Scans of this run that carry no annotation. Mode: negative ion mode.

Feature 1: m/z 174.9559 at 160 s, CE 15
ProductMz | 86.9771 | 112.0853 | 130.9658 | 146.9589 | 149.0725
RelativeIntensity | 100 | 40 | 90 | 94 | 42

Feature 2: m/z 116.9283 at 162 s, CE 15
ProductMz | 60.8336 | 63.1214 | 99.9255 | 113.0787
RelativeIntensity | 45 | 11 | 100 | 39

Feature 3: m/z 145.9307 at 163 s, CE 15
ProductMz | 127.6953
RelativeIntensity | 100

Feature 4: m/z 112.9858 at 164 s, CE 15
ProductMz | 50.0112 | 51.0022 | 54.0055 | 85.0848 | 97.9035 | 98.9017
RelativeIntensity | 79 | 69 | 40 | 100 | 51 | 56

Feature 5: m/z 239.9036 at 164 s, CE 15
ProductMz | 86.9772 | 108.0580 | 118.9672 | 132.9054 | 133.0482 | 148.9004 | 150.9167 | 151.1968 | 154.9469 | 156.9548 | 173.0785 | 174.9534 | 196.0799 | 207.8590 | 222.8593 | 222.8663 | 223.8771
RelativeIntensity | 34 | 23 | 26 | 36 | 28 | 100 | 74 | 21 | 21 | 41 | 31 | 22 | 87 | 18 | 44 | 38 | 18

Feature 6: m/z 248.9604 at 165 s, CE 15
ProductMz | 93.0352 | 96.0545 | 108.0035 | 136.9342 | 147.9802 | 148.0121 | 165.9539
RelativeIntensity | 52 | 24 | 31 | 100 | 77 | 34 | 34

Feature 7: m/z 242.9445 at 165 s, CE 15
ProductMz | 86.9753 | 102.9709 | 130.9649 | 132.9044 | 149.9082 | 152.9126 | 165.9797 | 178.0532 | 207.8623 | 210.8560 | 217.0491 | 227.8563
RelativeIntensity | 100 | 46 | 25 | 34 | 22 | 18 | 24 | 62 | 20 | 33 | 20 | 21

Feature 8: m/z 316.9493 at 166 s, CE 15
ProductMz | 80.0265 | 112.9844 | 116.9302 | 144.8899 | 164.0381 | 164.9280 | 168.8622 | 184.8752 | 204.0000 | 208.8695 | 208.9278 | 209.9762 | 227.8814 | 243.8675 | 246.8737 | 248.8977 | 257.8201 | 274.8850
RelativeIntensity | 31 | 100 | 31 | 29 | 33 | 51 | 67 | 55 | 31 | 37 | 31 | 41 | 37 | 43 | 29 | 37 | 35 | 39

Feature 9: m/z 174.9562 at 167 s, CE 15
ProductMz | 67.9282 | 86.9777 | 130.9646 | 131.9587 | 132.8503 | 132.9700 | 150.1024 | 151.9503 | 153.1250
RelativeIntensity | 44 | 54 | 34 | 46 | 59 | 100 | 61 | 73 | 68

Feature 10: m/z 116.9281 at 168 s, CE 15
ProductMz | 99.9225 | 99.9260 | 116.9288
RelativeIntensity | 85 | 28 | 100

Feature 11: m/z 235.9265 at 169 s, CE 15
ProductMz | 101.9411 | 137.0715 | 145.9316 | 146.9395 | 149.9092 | 151.9197 | 171.8995 | 181.1311 | 191.1108 | 193.0856 | 216.8629 | 218.8551 | 220.8567
RelativeIntensity | 84 | 43 | 59 | 63 | 86 | 39 | 39 | 43 | 84 | 50 | 66 | 39 | 100

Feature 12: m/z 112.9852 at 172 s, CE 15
ProductMz | 58.2385 | 74.6236 | 74.7670 | 75.6529 | 83.5726 | 83.9177 | 106.4321
RelativeIntensity | 57 | 62 | 100 | 36 | 25 | 61 | 45

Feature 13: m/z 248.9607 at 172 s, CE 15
ProductMz | 117.9541 | 135.9116 | 135.9460 | 152.9172 | 159.0434 | 175.0426
RelativeIntensity | 52 | 100 | 62 | 66 | 68 | 79

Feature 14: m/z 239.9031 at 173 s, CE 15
ProductMz | 86.9784 | 130.9634 | 131.8977 | 132.9029 | 135.9028 | 148.9000 | 149.9081 | 150.9160 | 151.0669 | 152.9030 | 161.8937 | 174.9578 | 179.0365 | 220.8620 | 222.8618
RelativeIntensity | 40 | 50 | 58 | 95 | 44 | 69 | 100 | 18 | 31 | 31 | 26 | 49 | 29 | 21 | 92

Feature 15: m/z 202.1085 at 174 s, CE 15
ProductMz | 147.8951 | 160.0375
RelativeIntensity | 100 | 71

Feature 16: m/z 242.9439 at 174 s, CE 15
ProductMz | 64.9609 | 130.0692 | 130.9659 | 146.9644 | 151.8965 | 152.9113 | 174.9584 | 207.8551 | 208.8657 | 225.8708 | 226.8689 | 229.8655
RelativeIntensity | 37 | 40 | 40 | 32 | 31 | 27 | 45 | 28 | 100 | 43 | 48 | 58

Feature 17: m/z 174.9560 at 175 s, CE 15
ProductMz | 87.8766 | 93.0368 | 99.9256 | 113.0783 | 116.9282 | 146.9597 | 159.8253 | 161.0673
RelativeIntensity | 53 | 93 | 33 | 53 | 35 | 35 | 100 | 63

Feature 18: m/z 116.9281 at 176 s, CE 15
ProductMz | 99.9245 | 100.9261 | 106.9113 | 116.9310
RelativeIntensity | 100 | 34 | 36 | 34

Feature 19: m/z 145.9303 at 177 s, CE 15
ProductMz | 57.4023
RelativeIntensity | 100

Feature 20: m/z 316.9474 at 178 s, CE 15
ProductMz | 86.9762 | 143.0345 | 169.0449 | 206.8985 | 208.8684 | 212.8764 | 226.8764 | 228.8953 | 234.8704 | 253.8604 | 272.8884 | 280.8633
RelativeIntensity | 79 | 42 | 88 | 42 | 60 | 84 | 98 | 100 | 93 | 56 | 58 | 60

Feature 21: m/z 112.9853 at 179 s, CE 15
ProductMz | 54.2205 | 54.7109 | 70.5468 | 71.8154 | 73.5658 | 76.8724 | 78.1659 | 85.5276 | 91.3458 | 91.3637 | 92.5607 | 99.9246 | 100.3369
RelativeIntensity | 25 | 100 | 29 | 28 | 26 | 56 | 28 | 23 | 22 | 50 | 35 | 49 | 29

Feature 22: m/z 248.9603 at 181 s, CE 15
ProductMz | 142.8958 | 146.9636 | 162.0575 | 206.9373 | 247.0546
RelativeIntensity | 59 | 100 | 97 | 59 | 52

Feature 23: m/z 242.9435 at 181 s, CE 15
ProductMz | 75.0696 | 86.9773 | 102.9734 | 116.9279 | 119.0512 | 130.9655 | 151.8968 | 172.8847 | 207.8586 | 208.8625 | 209.8743 | 225.2612 | 226.8693 | 233.1514
RelativeIntensity | 18 | 100 | 18 | 37 | 48 | 45 | 61 | 20 | 21 | 20 | 21 | 38 | 22 | 38

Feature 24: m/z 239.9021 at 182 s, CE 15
ProductMz | 76.9684 | 102.9698 | 128.1055 | 131.8978 | 132.9033 | 133.1667 | 133.9070 | 146.9611 | 148.8968 | 148.9024 | 149.9081 | 149.9870 | 150.9162 | 161.8922 | 162.8935 | 163.0770 | 175.2136 | 200.9283 | 207.8636 | 209.0626 | 222.8600 | 223.8639
RelativeIntensity | 17 | 29 | 13 | 19 | 20 | 33 | 25 | 40 | 7 | 48 | 16 | 24 | 100 | 15 | 24 | 19 | 19 | 24 | 19 | 20 | 54 | 17

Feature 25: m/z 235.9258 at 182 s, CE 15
ProductMz | 148.9019 | 159.8939 | 165.0904 | 191.1075 | 218.8613 | 219.8595 | 220.8562 | 220.8639
RelativeIntensity | 42 | 47 | 38 | 35 | 49 | 33 | 100 | 58

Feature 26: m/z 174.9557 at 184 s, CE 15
ProductMz | 62.0871 | 71.8825 | 83.9377 | 86.9754 | 87.0038 | 91.9297 | 108.0019 | 110.0579 | 133.0622 | 133.8740 | 155.9470 | 159.8929
RelativeIntensity | 24 | 24 | 81 | 100 | 42 | 53 | 35 | 45 | 35 | 47 | 42 | 24

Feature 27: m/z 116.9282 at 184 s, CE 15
ProductMz | 67.8326 | 99.9255 | 100.9258 | 116.9279
RelativeIntensity | 24 | 79 | 37 | 100

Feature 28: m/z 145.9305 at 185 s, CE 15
ProductMz | 122.8932
RelativeIntensity | 100

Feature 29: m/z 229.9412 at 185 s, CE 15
ProductMz | 120.9548 | 134.0058 | 141.0129 | 154.9485 | 209.8683
RelativeIntensity | 52 | 97 | 48 | 100 | 48

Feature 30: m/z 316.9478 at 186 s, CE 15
ProductMz | 108.0487 | 112.9849 | 131.0336 | 136.0804 | 152.9167 | 174.9559 | 191.8270 | 202.8979 | 207.8603 | 208.8688 | 210.8560 | 210.8675 | 229.8893 | 239.1017 | 257.0033 | 272.8171 | 272.8805 | 274.8727
RelativeIntensity | 41 | 78 | 32 | 22 | 42 | 54 | 34 | 43 | 20 | 100 | 24 | 22 | 37 | 30 | 21 | 32 | 20 | 33

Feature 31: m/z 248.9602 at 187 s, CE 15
ProductMz | 50.0783 | 61.9755 | 81.1076 | 112.9855 | 119.9196 | 131.9053 | 132.9293 | 134.8359 | 140.9561 | 141.1752 | 146.8249 | 148.1905 | 177.9929 | 181.8058 | 183.8561 | 199.1499 | 204.7938 | 205.0834 | 213.9754 | 219.1350 | 230.1410 | 237.8419
RelativeIntensity | 52 | 39 | 35 | 72 | 37 | 30 | 44 | 26 | 69 | 33 | 39 | 100 | 39 | 80 | 31 | 28 | 35 | 33 | 85 | 59 | 37 | 80

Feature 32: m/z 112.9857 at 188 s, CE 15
ProductMz | 70.3189 | 97.9277 | 99.9259
RelativeIntensity | 57 | 83 | 100

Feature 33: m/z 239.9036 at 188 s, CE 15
ProductMz | 79.0238 | 86.9764 | 118.9651 | 130.9657 | 131.8965 | 132.9046 | 133.8944 | 146.9614 | 146.9657 | 148.8947 | 148.9019 | 149.9040 | 149.9094 | 150.9150 | 160.8948 | 161.8930 | 162.1298 | 176.9272 | 204.8605
RelativeIntensity | 73 | 69 | 37 | 73 | 43 | 100 | 51 | 58 | 38 | 88 | 39 | 58 | 37 | 71 | 27 | 67 | 55 | 59 | 31

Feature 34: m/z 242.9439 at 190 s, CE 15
ProductMz | 118.9644 | 130.9665 | 145.0779 | 148.0691 | 165.0887 | 174.9545 | 176.9541 | 198.1557 | 206.8713 | 207.8578 | 224.8612 | 225.8675
RelativeIntensity | 28 | 100 | 24 | 22 | 19 | 21 | 31 | 26 | 19 | 19 | 19 | 33

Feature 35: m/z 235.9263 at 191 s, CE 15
ProductMz | 93.0331 | 101.9408 | 102.9498 | 116.9476 | 117.0936 | 143.8985 | 145.9185 | 149.9040 | 154.9362 | 166.0479 | 216.8578 | 218.8604 | 219.8570
RelativeIntensity | 31 | 100 | 39 | 21 | 26 | 36 | 35 | 36 | 19 | 43 | 36 | 25 | 43

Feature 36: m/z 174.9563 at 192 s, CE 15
ProductMz | 55.9408 | 64.8833 | 69.0043 | 74.9771 | 86.9759 | 87.0254 | 93.0352 | 99.9268 | 102.9712 | 112.0069 | 114.8486 | 116.9278 | 122.8907 | 130.9660 | 150.8237 | 157.8993 | 164.0327
RelativeIntensity | 45 | 43 | 33 | 51 | 51 | 29 | 31 | 66 | 35 | 33 | 27 | 43 | 40 | 100 | 45 | 31 | 57

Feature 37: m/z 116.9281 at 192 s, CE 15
ProductMz | 99.9246 | 100.9253
RelativeIntensity | 100 | 47

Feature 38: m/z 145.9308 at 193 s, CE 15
ProductMz | 145.0505
RelativeIntensity | 100

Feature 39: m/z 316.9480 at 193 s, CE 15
ProductMz | 112.9864 | 136.9382 | 166.9793 | 174.9069 | 208.8608 | 211.8953 | 226.8742 | 228.8946 | 236.1225 | 244.8870
RelativeIntensity | 100 | 22 | 34 | 56 | 56 | 37 | 17 | 51 | 23 | 20

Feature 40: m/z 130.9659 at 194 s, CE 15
ProductMz | 93.0339 | 120.3943
RelativeIntensity | 88 | 100

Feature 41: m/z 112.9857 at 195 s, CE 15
ProductMz | 53.3799 | 56.6562 | 59.5193 | 65.1123 | 74.7920 | 77.7386 | 82.7035 | 83.3869 | 83.6933 | 84.3682 | 92.2301 | 99.5660 | 99.9290 | 101.1521 | 102.8930 | 105.3364 | 108.2215 | 109.5212
RelativeIntensity | 23 | 33 | 27 | 18 | 52 | 21 | 17 | 63 | 40 | 28 | 71 | 33 | 28 | 56 | 21 | 27 | 100 | 18

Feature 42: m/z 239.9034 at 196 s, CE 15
ProductMz | 130.9001 | 130.9656 | 132.9061 | 133.1450 | 133.9051 | 146.9610 | 148.8996 | 149.9076 | 150.9152 | 161.8921 | 162.1030 | 179.9174 | 195.1061 | 207.8568 | 208.8412 | 220.8606 | 225.8705
RelativeIntensity | 83 | 23 | 61 | 100 | 29 | 32 | 92 | 73 | 23 | 23 | 33 | 44 | 26 | 23 | 29 | 36 | 26

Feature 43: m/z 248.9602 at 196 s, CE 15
ProductMz | 136.9344 | 166.8668 | 180.9236 | 222.0534
RelativeIntensity | 100 | 54 | 73 | 58

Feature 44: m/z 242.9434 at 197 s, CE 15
ProductMz | 99.9246 | 102.9681 | 130.9666 | 147.8923 | 149.8969 | 156.8934 | 174.9531 | 196.9016 | 197.0948 | 200.8787 | 205.8285
RelativeIntensity | 45 | 44 | 100 | 44 | 54 | 27 | 58 | 29 | 48 | 54 | 42

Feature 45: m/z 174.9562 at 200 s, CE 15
ProductMz | 57.9130 | 124.0245 | 130.9681 | 159.8919 | 171.2231
RelativeIntensity | 29 | 53 | 100 | 33 | 71

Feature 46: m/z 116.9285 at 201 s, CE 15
ProductMz | 99.9267 | 100.9246
RelativeIntensity | 100 | 62

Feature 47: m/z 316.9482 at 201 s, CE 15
ProductMz | 88.8874 | 112.9849 | 114.9317 | 136.9829 | 181.0511 | 187.0091 | 199.9234 | 208.8663 | 214.0678 | 227.8695 | 244.8809 | 245.8475 | 248.9112 | 251.0974 | 255.1140 | 272.8868
RelativeIntensity | 41 | 41 | 43 | 100 | 67 | 61 | 37 | 33 | 39 | 39 | 39 | 67 | 59 | 70 | 63 | 43

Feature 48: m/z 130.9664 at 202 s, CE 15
ProductMz | 115.6641
RelativeIntensity | 100

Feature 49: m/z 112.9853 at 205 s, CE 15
ProductMz | 99.9224 | 99.9263
RelativeIntensity | 19 | 100

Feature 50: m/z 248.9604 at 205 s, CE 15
ProductMz | 112.9876 | 136.9228 | 147.8918 | 158.9754 | 160.9901 | 186.8740 | 202.8805 | 205.0921
RelativeIntensity | 79 | 40 | 100 | 22 | 31 | 40 | 21 | 34

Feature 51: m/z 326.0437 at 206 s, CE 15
ProductMz | 88.9331 | 102.9337 | 102.9497 | 102.9699 | 117.9352 | 127.0525 | 128.0364 | 141.0661 | 148.8991 | 150.0163 | 151.9251 | 155.8612 | 167.0377 | 167.0430 | 169.9975 | 171.0793 | 183.0042 | 183.0102 | 196.0635 | 211.8919 | 236.0670 | 237.0756 | 243.8371 | 261.0388 | 308.8318 | 326.0449
RelativeIntensity | 91 | 71 | 51 | 35 | 40 | 56 | 29 | 56 | 44 | 53 | 31 | 29 | 57 | 100 | 38 | 42 | 40 | 89 | 27 | 31 | 97 | 26 | 78 | 91 | 35 | 42

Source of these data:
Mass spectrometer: Waters SYNAPT G2-S
